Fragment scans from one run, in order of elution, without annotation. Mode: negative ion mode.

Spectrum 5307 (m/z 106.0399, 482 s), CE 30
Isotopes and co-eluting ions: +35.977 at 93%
strong (>30%): 106.0399
weak (<5%): 95.0631 88.5912 76.3346 74.3865

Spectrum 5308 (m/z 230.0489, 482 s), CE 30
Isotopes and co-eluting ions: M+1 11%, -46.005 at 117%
strong (>30%): 221.6630 219.2989 204.7935 182.3495 128.5991 105.6775 99.1115 97.4954 81.7128

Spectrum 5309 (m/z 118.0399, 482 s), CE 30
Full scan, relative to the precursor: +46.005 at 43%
strong (>30%): 118.0400 100.9246 91.0289
medium (5-30%): 111.0534

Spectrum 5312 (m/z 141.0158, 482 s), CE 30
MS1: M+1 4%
strong (>30%): 126.9496 116.2207

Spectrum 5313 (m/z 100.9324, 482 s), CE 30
strong (>30%): 100.9323 99.9245

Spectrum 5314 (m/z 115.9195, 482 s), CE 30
strong (>30%): 115.9195
medium (5-30%): 99.9248 89.0134

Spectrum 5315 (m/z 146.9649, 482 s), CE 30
strong (>30%): 83.9168 83.4311

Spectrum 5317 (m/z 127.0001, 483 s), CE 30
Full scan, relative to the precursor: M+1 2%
strong (>30%): 85.7259 70.9692

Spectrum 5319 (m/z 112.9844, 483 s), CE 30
strong (>30%): 103.6843 83.1692 70.8634

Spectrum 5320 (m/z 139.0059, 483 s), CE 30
strong (>30%): 139.0059 96.9588
weak (<5%): 76.2046

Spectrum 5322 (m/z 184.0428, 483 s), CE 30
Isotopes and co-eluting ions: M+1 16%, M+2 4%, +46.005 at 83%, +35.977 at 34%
strong (>30%): 184.0428
medium (5-30%): 166.0325
weak (<5%): 164.0163 157.0511 94.9793 76.9689

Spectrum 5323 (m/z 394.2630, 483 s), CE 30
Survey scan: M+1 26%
strong (>30%): 217.5755
medium (5-30%): 367.9633 250.2856 156.1331 78.3602 76.6155

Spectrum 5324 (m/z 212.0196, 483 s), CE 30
strong (>30%): 148.1121 146.0965 141.0006
medium (5-30%): 156.0116 136.0428 92.0493

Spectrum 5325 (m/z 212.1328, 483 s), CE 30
strong (>30%): 148.1122 146.0965
medium (5-30%): 156.0115 141.0005 136.0426 92.0493

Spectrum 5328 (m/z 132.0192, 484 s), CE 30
strong (>30%): 91.0288 77.0133
medium (5-30%): 124.8278

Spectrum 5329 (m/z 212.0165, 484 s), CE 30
strong (>30%): 148.1122 146.0965 92.0493
medium (5-30%): 212.0130 156.0116 141.0005 136.0426

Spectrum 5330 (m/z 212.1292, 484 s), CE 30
strong (>30%): 148.1122 146.0964 141.0005
medium (5-30%): 156.0114 136.0425 92.0494

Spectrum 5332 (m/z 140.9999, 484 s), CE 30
strong (>30%): 138.7879 82.0506

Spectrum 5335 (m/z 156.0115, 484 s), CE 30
strong (>30%): 156.0115 92.0493
weak (<5%): 101.0133 79.9796 78.9720

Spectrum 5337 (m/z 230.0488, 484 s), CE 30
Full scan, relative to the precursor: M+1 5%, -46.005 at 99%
strong (>30%): 215.6728 215.6479 184.0436
medium (5-30%): 133.0751 103.3543 95.4352 91.7441 90.9656

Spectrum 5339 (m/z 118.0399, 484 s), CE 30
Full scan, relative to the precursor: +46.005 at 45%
strong (>30%): 118.0386 100.9247 91.0288
medium (5-30%): 103.8853

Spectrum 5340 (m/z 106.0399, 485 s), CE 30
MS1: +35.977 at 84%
strong (>30%): 106.0399
weak (<5%): 79.0284

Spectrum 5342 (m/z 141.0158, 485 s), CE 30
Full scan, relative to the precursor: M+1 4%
strong (>30%): 96.9856 83.2024 70.2600

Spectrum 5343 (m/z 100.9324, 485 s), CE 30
strong (>30%): 100.9324 99.9246

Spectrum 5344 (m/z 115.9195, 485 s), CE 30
strong (>30%): 115.9197 89.0132
medium (5-30%): 99.9249 96.9400

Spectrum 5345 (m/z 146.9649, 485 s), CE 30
strong (>30%): 118.7225 84.2412 83.9341

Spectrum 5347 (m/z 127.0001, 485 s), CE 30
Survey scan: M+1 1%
strong (>30%): 105.6412 102.5585 100.3193 90.2187 74.9654

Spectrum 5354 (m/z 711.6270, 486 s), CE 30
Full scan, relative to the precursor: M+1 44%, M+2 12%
strong (>30%): 280.2366 279.2328 253.2171
medium (5-30%): 651.6397 415.2280 281.2392 254.2214 218.2750 152.9945
weak (<5%): 416.2298

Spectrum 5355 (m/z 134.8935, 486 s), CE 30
strong (>30%): 134.8936
weak (<5%): 99.9245

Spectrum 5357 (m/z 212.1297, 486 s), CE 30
strong (>30%): 148.1122 146.0965 92.0493
medium (5-30%): 212.1333 156.0115 141.0006 136.0428

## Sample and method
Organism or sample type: Homo sapiens
Mass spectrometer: Thermo Q Exactive HF hybrid Orbitrap
Sample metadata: treatment: fatty acid supplementation; method: reversed phase C18, negative mode; time: 6 days; mass range: lowmz; genotype: HADHA knockout; material: iPSC-derived cardiomyocytes
Title: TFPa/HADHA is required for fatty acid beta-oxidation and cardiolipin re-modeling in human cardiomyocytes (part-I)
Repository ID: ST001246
